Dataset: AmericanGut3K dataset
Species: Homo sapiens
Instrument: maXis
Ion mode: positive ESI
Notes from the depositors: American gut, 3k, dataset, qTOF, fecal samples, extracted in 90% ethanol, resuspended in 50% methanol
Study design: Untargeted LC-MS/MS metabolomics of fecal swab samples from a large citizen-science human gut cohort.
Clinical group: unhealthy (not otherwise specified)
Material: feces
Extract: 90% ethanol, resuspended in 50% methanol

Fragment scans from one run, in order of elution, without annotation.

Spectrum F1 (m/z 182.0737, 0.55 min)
91.053:7 95.975:5 97.969:13 111.965:3 113.963:13 119.047:19 123.042:15 131.968:3 136.044:3 136.074:96 137.077:7 141.959:26 147.042:9 155.099:4 157.972:5 158.974:8 159.968:11 161.048:4 163.938:2 164.076:4 165.054:100 166.057:7

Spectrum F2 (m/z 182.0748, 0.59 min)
91.054:6 92.058:3 95.969:3 97.967:10 113.962:5 115.980:5 119.049:22 121.062:3 123.024:2 123.045:27 124.043:2 125.958:2 131.978:5 135.062:2 136.074:100 137.080:14 137.958:2 138.992:2 141.958:14 147.041:11 154.073:5 157.966:3 158.954:2 158.979:3 159.969:14 163.939:3 165.053:83 166.055:7

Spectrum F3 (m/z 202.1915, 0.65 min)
84.961:7 114.090:20 119.001:6 127.122:6 138.967:12 144.047:6 144.091:6 156.057:5 158.115:8 163.026:9 173.086:6 184.978:6 185.166:13 186.194:6 187.054:8 188.131:9 191.077:7 193.036:8 202.190:100

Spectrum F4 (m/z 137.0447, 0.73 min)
102.949:4 104.027:7 110.035:10 113.036:12 115.095:4 123.042:7 126.968:6 137.045:100

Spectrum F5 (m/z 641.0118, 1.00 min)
170.993:13 186.961:22 210.922:11 271.085:24 287.945:11 310.989:20 318.988:30 355.056:18 360.321:15 371.280:17 391.974:20 405.245:15 412.885:16 454.005:18 459.116:11 468.762:13 498.004:22 501.967:16 513.914:17 536.963:20 582.017:17 589.712:16 601.926:14 602.018:20 641.002:100

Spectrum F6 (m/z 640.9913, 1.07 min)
228.967:50 301.014:88 311.953:88 330.926:56 346.955:100 371.967:59 413.975:47 422.946:71 425.782:59 476.989:65 521.138:82 541.999:47 562.013:53 582.021:65 588.888:53 597.068:47 598.954:74 608.958:65 618.769:97 629.717:53 639.092:53

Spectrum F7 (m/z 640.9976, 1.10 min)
145.973:32 185.082:43 204.981:30 245.934:34 246.974:21 263.123:30 293.883:25 329.939:53 332.933:31 345.198:31 354.968:25 450.905:29 451.021:47 499.990:34 515.807:25 553.761:36 572.978:34 578.940:27 582.028:42 592.712:49 598.130:36 598.882:27 602.006:44 602.050:35 609.521:27 623.036:27 641.003:100

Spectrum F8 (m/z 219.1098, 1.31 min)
84.959:24 85.063:17 98.022:33 148.060:29 160.906:24 162.006:50 172.911:23 198.958:24 202.107:40 213.933:49 217.100:84 219.110:100

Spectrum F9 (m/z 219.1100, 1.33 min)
98.021:22 113.054:21 116.033:18 125.986:33 177.019:19 184.099:26 190.962:26 202.103:78 214.928:30 217.107:54 219.109:100

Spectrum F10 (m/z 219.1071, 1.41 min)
121.061:10 124.992:20 150.101:14 151.003:12 185.030:17 200.925:10 205.174:9 217.104:100 219.108:46

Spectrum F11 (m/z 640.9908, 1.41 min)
268.985:32 340.910:27 373.963:39 437.865:31 449.660:45 476.777:59 477.529:49 477.723:32 488.891:30 551.191:38 579.976:22 600.753:27 602.026:100 603.008:24 638.974:35

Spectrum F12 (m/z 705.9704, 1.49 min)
186.962:5 215.087:5 266.812:5 271.006:5 274.929:4 307.964:5 398.136:4 415.872:4 457.000:4 540.003:5 559.046:4 594.437:4 602.018:19 602.197:3 602.292:6 617.964:4 644.012:100 645.002:9 646.024:4 656.196:4 663.072:4 664.560:7 666.088:5 679.016:5 685.983:4 688.004:4 690.001:4 703.993:5

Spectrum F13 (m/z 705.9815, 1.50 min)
84.960:5 185.945:4 206.969:7 227.925:7 248.916:6 275.927:5 291.049:4 292.936:5 383.379:6 399.289:8 498.963:6 544.805:7 577.825:8 582.018:10 582.078:5 602.018:17 604.886:4 627.086:4 632.910:5 644.016:48 645.009:14 672.035:8 685.967:4 686.277:5 693.915:4 705.985:100

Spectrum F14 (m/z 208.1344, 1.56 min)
87.041:16 150.063:8 162.055:22 163.094:22 190.043:7 191.090:7 204.037:12 208.135:100

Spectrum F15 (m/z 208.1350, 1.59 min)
74.950:5 77.059:8 84.960:7 101.056:7 108.079:8 162.009:7 162.057:9 190.040:9 208.133:100

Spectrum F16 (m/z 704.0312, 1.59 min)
212.914:10 242.859:5 329.965:7 358.244:7 562.017:12 582.024:6 587.717:6 588.775:7 602.021:11 615.908:5 644.013:100 645.011:25 685.968:6

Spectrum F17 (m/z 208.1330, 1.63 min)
84.961:8 108.079:16 181.925:6 189.021:13 193.078:8 202.034:6 208.135:100

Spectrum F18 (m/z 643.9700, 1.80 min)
162.076:21 238.762:22 312.946:15 327.997:30 334.157:25 357.137:23 468.980:33 474.081:26 495.363:21 541.996:21 562.003:15 567.495:25 582.032:41 586.040:21 594.870:20 602.034:100 603.837:25 617.972:16 622.027:15 640.992:47 641.517:61

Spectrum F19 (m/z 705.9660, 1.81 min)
251.121:6 252.931:7 281.055:11 289.939:11 395.051:8 438.217:7 457.684:6 478.971:9 540.002:9 570.132:7 574.768:7 582.015:8 582.729:7 590.941:8 601.999:10 603.018:8 605.619:10 608.772:7 619.795:8 619.964:7 629.978:10 644.005:100 644.998:15 645.031:18 648.781:6 675.317:10 677.982:8 685.981:8

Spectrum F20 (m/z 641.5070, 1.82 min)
97.026:30 247.934:19 248.972:29 278.939:35 290.932:20 309.955:26 344.794:27 373.978:23 403.933:34 434.936:26 478.211:29 525.969:20 527.957:27 537.972:27 545.181:36 563.480:27 566.198:22 578.901:26 582.017:37 596.999:31 602.020:100 617.966:20 639.260:34

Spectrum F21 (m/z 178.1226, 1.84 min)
84.957:12 91.054:5 119.046:37 131.050:5 136.953:12 142.989:7 150.002:9 153.996:5 178.120:100

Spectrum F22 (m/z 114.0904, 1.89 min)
90.947:8 114.090:100

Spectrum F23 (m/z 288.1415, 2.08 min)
95.049:17 112.071:21 113.060:22 184.916:16 187.057:16 197.061:23 210.949:27 231.091:30 243.157:20 251.900:16 257.956:23 266.917:30 269.156:22 285.050:17 285.098:13 288.140:100

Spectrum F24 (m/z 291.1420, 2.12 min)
116.976:5 134.974:6 144.070:5 155.021:6 172.085:6 177.039:10 186.117:8 205.041:6 223.048:5 228.050:6 233.072:10 243.024:6 244.056:6 246.067:6 256.120:9 273.098:6 289.088:19 289.128:13 289.175:12 291.142:100

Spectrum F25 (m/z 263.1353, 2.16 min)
79.051:3 128.066:3 152.989:2 191.035:2 201.019:3 203.023:2 207.016:2 240.910:2 252.869:2 261.093:3 261.131:100 263.136:41

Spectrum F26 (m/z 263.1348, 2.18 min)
138.884:1 140.043:1 200.183:1 261.068:1 261.130:100 263.134:22

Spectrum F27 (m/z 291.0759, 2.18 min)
107.078:8 115.006:8 128.069:7 133.023:11 147.079:6 151.025:19 159.031:9 177.042:13 179.075:8 180.021:10 189.052:7 195.050:11 219.041:9 231.092:12 239.079:5 241.026:7 273.086:9 289.087:100 289.152:10 291.075:80

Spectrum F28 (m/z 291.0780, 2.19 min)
131.120:6 140.949:3 159.031:4 159.045:7 163.026:4 165.082:5 187.038:3 195.055:4 203.054:3 205.013:6 211.043:3 219.036:3 221.067:10 225.069:3 227.198:4 231.085:12 232.918:3 245.067:5 247.083:4 248.051:3 275.012:3 275.101:3 289.087:100 289.176:4 289.357:5 291.079:74

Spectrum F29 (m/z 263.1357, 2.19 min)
140.044:1 149.040:1 221.102:1 231.106:1 256.084:1 259.100:1 261.129:100 263.139:27

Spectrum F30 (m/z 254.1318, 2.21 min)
77.059:2 87.042:15 89.059:60 103.038:56 103.076:2 104.041:4 105.856:1 107.069:6 117.069:1 119.070:5 121.084:15 131.068:15 133.086:52 147.066:9 151.094:9 163.098:3 164.103:2 177.116:3 191.089:4 195.126:3 197.075:2 207.121:51 208.125:4 212.012:1 235.118:13 236.119:4 239.149:100 254.134:2

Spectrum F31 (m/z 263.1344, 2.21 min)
81.070:1 189.026:2 206.108:1 221.807:2 239.021:1 258.027:3 259.121:1 261.058:1 261.132:100 263.137:41

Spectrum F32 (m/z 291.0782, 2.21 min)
123.078:4 133.018:4 139.111:3 145.021:4 150.971:3 151.029:7 163.025:4 163.102:4 171.114:4 173.992:2 195.054:7 200.083:3 207.135:4 223.019:4 231.081:6 247.177:3 270.056:8 289.034:6 289.088:100 289.134:4 291.079:30

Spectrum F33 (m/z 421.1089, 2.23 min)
172.113:9 196.064:7 207.102:6 208.984:6 209.106:7 223.064:5 239.094:6 252.085:10 269.284:7 293.009:14 309.175:12 315.151:7 327.036:9 327.097:8 329.080:7 341.182:13 343.052:8 357.203:5 376.933:11 383.033:8 399.070:7 419.089:7 419.176:7 421.113:100

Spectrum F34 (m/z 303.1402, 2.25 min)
107.048:5 114.060:6 139.012:6 142.051:7 149.132:7 160.899:8 160.993:5 162.851:4 173.088:4 185.119:6 201.063:6 206.985:5 213.075:6 222.152:7 227.812:5 233.061:6 257.101:5 267.073:7 278.996:5 279.028:5 283.032:10 303.140:100

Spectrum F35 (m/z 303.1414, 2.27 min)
123.006:9 129.104:5 158.981:9 185.120:7 199.097:5 203.914:5 209.026:8 213.161:4 244.754:4 245.118:5 263.014:6 275.138:5 285.135:5 303.138:100

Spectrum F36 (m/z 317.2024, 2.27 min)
87.042:100 88.044:13 89.055:6 98.063:4 131.069:22 133.086:8 134.089:4 157.083:8 174.982:6 175.097:54 176.097:20 184.071:6 199.094:6 204.025:4 236.203:6 261.062:7 263.094:4 263.144:71 265.157:7 270.108:6 272.058:6 281.158:5 294.904:5 298.676:7 299.095:5 300.095:4 300.138:4 305.896:5

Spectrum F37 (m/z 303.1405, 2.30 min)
116.980:5 127.088:5 176.071:7 185.134:6 193.157:4 206.034:4 218.997:4 222.048:3 225.006:6 225.111:5 255.161:4 267.114:4 279.023:7 292.078:7 297.028:5 301.136:9 303.143:100

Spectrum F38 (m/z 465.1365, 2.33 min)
83.046:3 144.075:3 151.036:8 153.018:3 167.024:3 195.060:7 212.139:2 222.145:3 224.991:3 227.058:2 233.066:2 239.087:5 241.099:3 265.099:3 277.039:2 283.175:2 296.939:2 305.156:6 310.121:3 324.140:3 377.049:2 397.240:3 404.096:3 436.447:3 449.194:3 463.064:3 463.138:4 465.137:100

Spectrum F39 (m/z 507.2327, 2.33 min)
105.070:7 130.083:12 178.055:6 279.135:12 280.139:7 283.940:14 285.163:6 290.863:8 318.136:12 329.204:6 329.979:9 340.957:7 407.083:7 409.118:7 425.749:6 433.193:100 434.201:23 447.206:8 448.229:8 467.100:7 475.209:54 476.214:28 477.203:10 481.480:7 497.089:11 504.141:7 505.209:8 507.240:42

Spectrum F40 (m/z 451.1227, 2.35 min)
110.013:10 145.108:6 147.042:6 176.982:5 189.040:7 215.034:6 233.119:7 237.008:6 261.006:5 267.033:4 289.943:4 299.066:7 321.093:5 332.170:5 341.185:9 382.073:7 390.152:5 409.234:7 436.135:5 449.134:21 451.118:100

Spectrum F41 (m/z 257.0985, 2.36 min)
93.041:8 118.060:6 140.070:19 140.137:9 161.058:17 212.150:9 213.980:8 217.015:7 224.049:6 257.098:100

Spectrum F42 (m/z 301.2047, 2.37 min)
89.059:29 90.062:2 133.085:28 134.089:2 161.064:1 177.111:14 178.116:1 195.120:4 239.150:3 265.168:1 283.174:100 284.178:12 285.180:3

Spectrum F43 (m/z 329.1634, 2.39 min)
89.056:30 103.038:79 103.073:26 104.042:12 114.102:6 119.052:8 131.067:11 133.087:18 137.005:5 147.061:18 162.103:5 163.094:10 186.135:6 191.091:24 207.117:6 217.131:12 225.154:6 245.119:6 253.126:6 265.080:5 265.127:100 266.131:8 272.104:6 283.172:40 301.122:7 307.216:7 311.132:75 312.140:20

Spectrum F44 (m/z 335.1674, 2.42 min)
136.902:4 139.007:3 166.080:3 172.940:4 184.079:4 217.104:3 224.851:5 225.161:4 225.987:3 227.207:3 233.070:4 248.124:4 251.081:3 274.124:4 275.110:10 276.039:5 301.109:3 301.134:4 303.141:46 304.157:3 313.204:3 319.226:3 331.215:2 331.282:3 333.114:100 335.165:72

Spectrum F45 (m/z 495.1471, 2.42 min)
129.068:12 133.080:8 133.103:8 134.992:5 177.113:6 201.806:5 203.102:6 207.077:6 234.915:8 257.080:6 277.018:5 298.131:5 307.187:7 329.949:5 331.168:7 375.196:13 376.192:7 377.030:20 385.157:8 395.216:6 399.104:6 417.210:8 451.824:8 452.228:8 473.942:8 476.140:6 493.181:8 495.149:100

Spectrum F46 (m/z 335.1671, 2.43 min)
132.101:4 160.991:6 185.133:4 199.111:4 207.977:3 217.974:4 225.122:4 244.994:5 246.019:3 255.153:3 256.132:4 258.126:4 264.162:4 274.081:5 275.106:5 276.937:4 299.118:5 303.144:59 317.155:4 327.127:3 332.006:5 333.115:59 335.167:100

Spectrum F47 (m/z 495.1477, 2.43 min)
132.101:3 150.951:2 154.983:4 166.088:3 182.009:2 238.009:3 239.109:4 284.288:3 293.082:4 316.092:3 318.191:3 323.272:3 323.973:3 357.066:3 364.990:3 375.128:3 375.198:13 394.206:3 395.222:3 415.061:3 415.187:5 422.132:5 445.974:4 462.060:3 462.124:3 493.172:6 493.305:3 495.151:100

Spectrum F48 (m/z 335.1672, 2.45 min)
103.036:6 115.055:4 144.067:6 151.005:5 172.949:6 182.006:5 187.028:6 201.074:5 204.973:5 206.095:4 207.074:5 229.130:5 236.862:4 254.292:4 261.136:4 274.056:5 275.109:4 276.131:5 283.001:6 286.192:7 303.138:40 304.143:8 317.150:8 329.053:4 333.111:11 333.148:8 333.175:6 335.163:100

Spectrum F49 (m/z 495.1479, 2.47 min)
89.057:9 133.085:8 146.110:12 167.087:6 173.999:8 177.111:8 183.033:10 183.077:73 184.072:10 205.115:6 249.008:6 283.117:6 316.920:6 336.953:8 346.974:7 356.111:6 361.851:6 368.840:6 372.068:6 375.196:12 393.109:7 400.968:6 415.182:8 437.089:6 455.023:6 493.117:7 493.168:16 495.146:100

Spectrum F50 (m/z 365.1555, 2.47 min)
275.105:1 319.135:2 363.162:100 365.156:44

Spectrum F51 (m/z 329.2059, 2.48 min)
87.044:2 89.059:90 90.063:5 107.069:2 131.071:1 133.085:100 134.089:7 135.091:1 177.110:35 178.114:4 195.121:3 221.138:7 239.148:7 240.154:1 265.164:2 283.176:8 284.178:1 327.201:82 329.206:4
